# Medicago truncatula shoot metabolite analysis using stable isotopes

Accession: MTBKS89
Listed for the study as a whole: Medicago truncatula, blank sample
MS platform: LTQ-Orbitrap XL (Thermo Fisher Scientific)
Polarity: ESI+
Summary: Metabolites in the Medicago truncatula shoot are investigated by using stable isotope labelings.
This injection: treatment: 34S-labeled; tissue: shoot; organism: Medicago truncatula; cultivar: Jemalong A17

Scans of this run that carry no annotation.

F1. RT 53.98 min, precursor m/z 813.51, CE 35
743.56 : 4
535.35 : 62
520.34 : 4
519.37 : 100

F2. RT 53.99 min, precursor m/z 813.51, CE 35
743.56 : 5
536.44 : 15
535.36 : 56
520.43 : 26
519.41 : 100

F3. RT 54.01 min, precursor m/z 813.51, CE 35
743.59 : 5
535.37 : 53
519.42 : 100

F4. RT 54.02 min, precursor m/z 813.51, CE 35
744.50 : 3
743.50 : 4
536.39 : 17
535.39 : 50
520.41 : 32
519.43 : 100

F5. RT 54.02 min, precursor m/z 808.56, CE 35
808.87 : 42
791.50 : 62
789.90 : 25
787.34 : 45
778.53 : 25
776.17 : 46
763.31 : 97
749.43 : 100
748.67 : 31
726.66 : 23
720.63 : 44
719.66 : 29
676.57 : 25
667.63 : 74
632.20 : 22
625.77 : 27
611.51 : 33
602.64 : 35
569.00 : 22
536.36 : 55
533.40 : 56
531.61 : 25
530.20 : 38
527.66 : 22
517.37 : 36
514.93 : 22
501.46 : 28
500.39 : 39
499.40 : 29
498.37 : 25
495.31 : 64
481.18 : 21
478.54 : 59
455.50 : 52
392.58 : 39
237.16 : 23

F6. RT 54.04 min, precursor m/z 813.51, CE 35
743.49 : 5
535.33 : 53
519.38 : 100

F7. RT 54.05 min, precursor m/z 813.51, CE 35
744.45 : 3
743.50 : 4
536.39 : 20
535.34 : 52
520.46 : 40
519.45 : 100

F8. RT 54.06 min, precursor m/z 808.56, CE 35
791.41 : 43
790.55 : 100
789.76 : 54
787.85 : 25
764.78 : 17
763.84 : 32
763.15 : 25
762.20 : 26
749.36 : 62
748.50 : 51
747.53 : 22
745.33 : 49
704.33 : 15
694.10 : 24
687.40 : 33
678.52 : 19
671.55 : 19
667.68 : 68
666.50 : 18
652.22 : 18
650.23 : 15
635.75 : 22
605.59 : 25
576.62 : 27
574.88 : 44
541.69 : 27
533.55 : 25
471.34 : 18
448.28 : 23
445.22 : 20
386.40 : 32
351.15 : 19
318.40 : 27
278.29 : 16
250.27 : 25
237.31 : 22

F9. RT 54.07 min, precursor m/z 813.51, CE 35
743.48 : 4
536.41 : 13
535.36 : 57
520.41 : 21
519.43 : 100

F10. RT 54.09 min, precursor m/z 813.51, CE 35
743.60 : 5
536.42 : 18
535.34 : 62
520.42 : 27
519.39 : 100

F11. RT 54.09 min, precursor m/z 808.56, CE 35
808.60 : 41
790.68 : 85
789.79 : 100
785.25 : 21
773.81 : 28
765.67 : 28
764.46 : 23
763.66 : 43
762.76 : 20
757.55 : 24
751.54 : 21
749.52 : 43
748.55 : 43
744.29 : 34
734.58 : 39
726.35 : 22
723.64 : 47
721.98 : 18
709.41 : 21
667.33 : 82
636.23 : 26
633.13 : 28
590.89 : 25
548.54 : 19
537.90 : 24
518.14 : 19
488.30 : 18
466.46 : 18
465.36 : 51
432.72 : 18
419.54 : 24
403.54 : 35
385.66 : 18
376.49 : 23
351.45 : 24
267.25 : 21

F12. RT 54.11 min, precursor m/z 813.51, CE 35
743.54 : 5
536.47 : 14
535.36 : 64
520.47 : 20
519.43 : 100

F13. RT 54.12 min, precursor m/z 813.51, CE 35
743.52 : 5
536.38 : 22
535.38 : 76
520.42 : 31
519.46 : 100

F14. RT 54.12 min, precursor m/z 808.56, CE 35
808.69 : 36
792.71 : 24
790.58 : 94
776.31 : 56
774.47 : 19
764.78 : 60
763.55 : 33
762.91 : 34
749.47 : 79
744.86 : 17
727.41 : 18
710.67 : 17
678.30 : 28
674.71 : 17
667.49 : 100
666.48 : 33
650.58 : 17
626.18 : 17
605.65 : 18
601.36 : 26
557.77 : 18
553.39 : 18
552.58 : 29
530.59 : 28
526.56 : 23
503.95 : 22
498.73 : 19
490.46 : 23
489.15 : 19
452.01 : 17
450.54 : 19
449.43 : 16
448.49 : 23
423.34 : 17
357.46 : 16
335.24 : 23

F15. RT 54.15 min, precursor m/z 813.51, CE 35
743.51 : 4
536.48 : 21
535.38 : 94
520.50 : 25
519.40 : 100

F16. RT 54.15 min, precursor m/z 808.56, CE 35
791.34 : 17
790.73 : 100
788.20 : 18
765.54 : 22
764.49 : 18
763.48 : 45
762.43 : 24
749.53 : 67
748.29 : 62
730.82 : 26
708.68 : 18
706.41 : 20
695.89 : 23
667.55 : 40
666.66 : 16
662.61 : 22
657.36 : 16
650.62 : 23
647.34 : 22
636.80 : 24
635.73 : 15
620.52 : 16
617.62 : 24
587.17 : 19
553.18 : 32
537.07 : 27
535.34 : 16
533.77 : 22
516.18 : 25
497.36 : 25
463.37 : 17
420.42 : 22
406.76 : 16
374.77 : 22
328.03 : 20
293.17 : 17

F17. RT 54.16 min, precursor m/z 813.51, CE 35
743.52 : 4
536.36 : 32
535.36 : 100
520.43 : 31
519.37 : 92

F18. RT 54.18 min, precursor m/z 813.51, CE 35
743.51 : 4
536.38 : 23
535.35 : 100
520.47 : 23
519.39 : 100
465.29 : 3

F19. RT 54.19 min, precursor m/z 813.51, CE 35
743.60 : 3
536.39 : 39
535.38 : 100
520.45 : 29
519.40 : 79

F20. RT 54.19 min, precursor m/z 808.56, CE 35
808.75 : 48
791.64 : 34
790.69 : 100
789.70 : 87
785.77 : 28
768.07 : 17
763.65 : 50
762.32 : 16
758.99 : 23
749.45 : 79
747.93 : 29
745.22 : 29
723.19 : 22
680.94 : 24
678.29 : 22
676.62 : 20
667.40 : 49
665.31 : 21
663.61 : 20
659.18 : 23
639.23 : 16
630.73 : 16
623.38 : 18
608.66 : 16
607.55 : 20
595.35 : 19
562.15 : 19
547.35 : 39
530.06 : 38
526.69 : 32
506.46 : 23
504.60 : 18
497.39 : 24
403.20 : 19
387.46 : 17
344.56 : 26

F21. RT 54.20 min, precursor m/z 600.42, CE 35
585.51 : 8
582.42 : 100
581.42 : 84
564.48 : 16
563.45 : 16
541.44 : 8
525.51 : 8
520.20 : 15
508.50 : 60
507.36 : 88
441.44 : 10
392.46 : 8
391.37 : 10
377.27 : 18
373.09 : 12
365.25 : 9
364.29 : 6
359.30 : 7
352.27 : 18
319.40 : 9
311.10 : 8
299.40 : 11
287.29 : 9
286.22 : 10
281.21 : 9
274.35 : 6
273.51 : 7
263.27 : 6
237.26 : 12
235.25 : 6
233.19 : 7
223.32 : 6
222.24 : 9
221.25 : 33
209.23 : 9
197.31 : 7

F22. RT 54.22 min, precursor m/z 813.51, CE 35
536.37 : 22
535.37 : 100
533.45 : 6
520.40 : 20
519.36 : 79

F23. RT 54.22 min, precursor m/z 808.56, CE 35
808.43 : 21
791.71 : 21
790.60 : 47
789.20 : 53
764.37 : 28
763.40 : 37
749.66 : 35
745.46 : 21
739.01 : 29
733.71 : 24
723.37 : 19
709.65 : 29
692.07 : 21
688.57 : 22
667.62 : 34
646.64 : 22
643.56 : 20
638.57 : 28
634.83 : 24
625.85 : 41
620.51 : 30
590.66 : 29
577.66 : 24
562.47 : 28
553.41 : 83
525.07 : 25
523.42 : 22
516.71 : 100
513.58 : 21
508.71 : 21
504.50 : 30
497.73 : 20
403.94 : 27
335.34 : 32
320.97 : 24
245.35 : 30

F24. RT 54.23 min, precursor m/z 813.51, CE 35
536.36 : 31
535.34 : 100
520.42 : 20
519.38 : 60

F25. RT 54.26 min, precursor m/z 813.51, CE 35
536.40 : 25
535.31 : 100
533.34 : 14
520.45 : 17
519.45 : 84

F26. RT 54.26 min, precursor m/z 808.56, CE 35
808.66 : 39
790.73 : 100
763.71 : 16
762.80 : 44
760.41 : 17
751.66 : 21
749.42 : 38
748.57 : 23
745.70 : 22
724.34 : 20
719.77 : 36
713.62 : 15
667.56 : 47
657.49 : 15
656.44 : 16
611.66 : 13
565.43 : 28
562.54 : 19
553.32 : 70
550.37 : 14
547.42 : 13
544.61 : 20
538.43 : 16
534.25 : 13
530.58 : 28
520.49 : 13
510.33 : 17
496.11 : 14
495.38 : 26
483.63 : 21
451.56 : 18
449.36 : 23
447.17 : 14
431.71 : 15
419.50 : 14
319.41 : 15

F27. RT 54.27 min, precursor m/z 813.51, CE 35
536.38 : 28
535.38 : 100
520.40 : 16
519.39 : 53

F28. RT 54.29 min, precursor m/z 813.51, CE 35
536.41 : 18
535.36 : 87
534.51 : 13
533.41 : 36
521.41 : 3
520.42 : 26
519.36 : 100

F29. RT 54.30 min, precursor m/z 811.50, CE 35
534.29 : 4
533.39 : 66
519.41 : 100
315.28 : 5

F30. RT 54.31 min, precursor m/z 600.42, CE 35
582.45 : 100
581.51 : 58
564.57 : 14
563.80 : 13
545.61 : 7
542.39 : 9
526.44 : 9
520.45 : 28
508.49 : 80
507.40 : 87
442.39 : 11
417.35 : 7
402.48 : 7
391.14 : 12
378.43 : 7
377.34 : 12
374.40 : 7
373.38 : 9
365.40 : 7
361.28 : 8
352.41 : 21
325.24 : 8
319.38 : 12
299.32 : 7
274.60 : 8
273.27 : 7
263.35 : 10
245.48 : 7
237.24 : 17
235.02 : 8
233.18 : 11
222.27 : 7
221.29 : 20
209.26 : 9
207.47 : 11
195.32 : 9

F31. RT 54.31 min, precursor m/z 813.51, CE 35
536.36 : 78
535.35 : 100
521.47 : 5
520.38 : 46
519.36 : 60

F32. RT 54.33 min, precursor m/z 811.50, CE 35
809.81 : 4
631.57 : 6
553.42 : 4
535.49 : 7
534.39 : 22
533.35 : 94
520.47 : 25
519.43 : 100
315.35 : 5

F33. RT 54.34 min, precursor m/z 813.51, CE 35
536.51 : 4
535.44 : 100
534.55 : 36
533.41 : 19
521.43 : 7
520.38 : 29
519.39 : 83

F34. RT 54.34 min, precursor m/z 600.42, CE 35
585.44 : 7
583.23 : 9
582.42 : 100
581.43 : 52
564.50 : 14
563.46 : 5
543.51 : 8
520.35 : 30
508.47 : 92
507.38 : 66
490.39 : 6
463.43 : 8
427.37 : 6
423.24 : 6
392.36 : 9
391.56 : 10
377.13 : 12
373.41 : 6
365.29 : 7
364.42 : 6
352.22 : 30
319.31 : 13
313.46 : 6
312.64 : 7
311.30 : 6
299.31 : 11
286.47 : 8
282.36 : 6
248.12 : 8
237.17 : 19
235.27 : 7
222.31 : 6
221.23 : 23
209.26 : 6
208.04 : 6
207.02 : 6

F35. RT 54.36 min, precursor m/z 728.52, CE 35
711.58 : 38
710.88 : 100
709.63 : 32
693.33 : 7
670.73 : 10
669.72 : 13
668.60 : 10
667.61 : 5
665.48 : 14
654.53 : 14
643.10 : 14
630.61 : 10
629.64 : 9
599.49 : 79
587.66 : 7
581.35 : 5
575.63 : 8
566.47 : 50
548.47 : 46
530.50 : 18
518.86 : 7
512.69 : 9
499.51 : 10
480.46 : 8
465.29 : 10
457.55 : 7
451.29 : 8
450.51 : 7
429.58 : 5
417.37 : 5
416.43 : 5
394.69 : 6
365.24 : 6
323.48 : 6
272.33 : 9
259.25 : 5

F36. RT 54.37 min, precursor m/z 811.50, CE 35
631.62 : 4
630.60 : 3
535.43 : 4
534.37 : 22
533.36 : 100
520.38 : 18
519.43 : 76
315.29 : 3

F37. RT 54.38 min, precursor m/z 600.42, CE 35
585.64 : 6
582.44 : 82
581.46 : 84
564.43 : 18
563.45 : 18
543.55 : 8
525.45 : 7
520.24 : 23
508.47 : 70
507.41 : 100
490.50 : 8
441.45 : 9
417.43 : 6
415.52 : 6
392.37 : 6
391.31 : 9
377.39 : 12
373.29 : 7
365.32 : 8
364.39 : 8
360.37 : 6
359.33 : 5
352.42 : 20
325.38 : 7
319.48 : 10
311.32 : 6
307.18 : 6
299.37 : 10
287.33 : 8
263.26 : 11
261.23 : 10
237.30 : 11
233.21 : 8
221.26 : 29
209.27 : 7
207.25 : 7

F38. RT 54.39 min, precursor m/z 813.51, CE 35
535.42 : 100
534.41 : 27
533.39 : 16
521.45 : 8
520.41 : 22
519.44 : 77

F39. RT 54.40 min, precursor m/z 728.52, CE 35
711.17 : 89
710.34 : 42
709.44 : 28
699.42 : 6
691.69 : 7
683.51 : 13
682.57 : 11
670.66 : 26
669.78 : 10
669.08 : 10
668.11 : 11
666.76 : 9
653.72 : 6
646.37 : 6
639.72 : 8
627.60 : 7
615.34 : 6
599.57 : 77
598.29 : 10
566.46 : 100
554.16 : 7
548.61 : 66
530.41 : 26
523.75 : 6
512.55 : 9
502.56 : 7
489.41 : 7
473.40 : 13
462.79 : 7
453.43 : 7
434.38 : 6
415.18 : 11
331.54 : 7
277.23 : 11
276.14 : 10
259.28 : 6

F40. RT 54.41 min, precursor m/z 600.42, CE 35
583.53 : 9
582.48 : 32
581.42 : 55
563.66 : 9
520.37 : 59
508.39 : 34
507.40 : 100
489.47 : 5
463.54 : 7
454.53 : 5
441.31 : 9
391.51 : 7
378.41 : 5
377.35 : 11
373.43 : 5
365.37 : 6
364.37 : 6
359.24 : 5
352.37 : 19
325.34 : 12
311.32 : 6
303.31 : 5
299.38 : 6
286.30 : 6
281.27 : 6
273.39 : 5
263.24 : 5
251.35 : 5
248.18 : 5
247.22 : 6
237.33 : 13
233.25 : 9
223.26 : 5
221.26 : 26
209.18 : 7
207.23 : 5
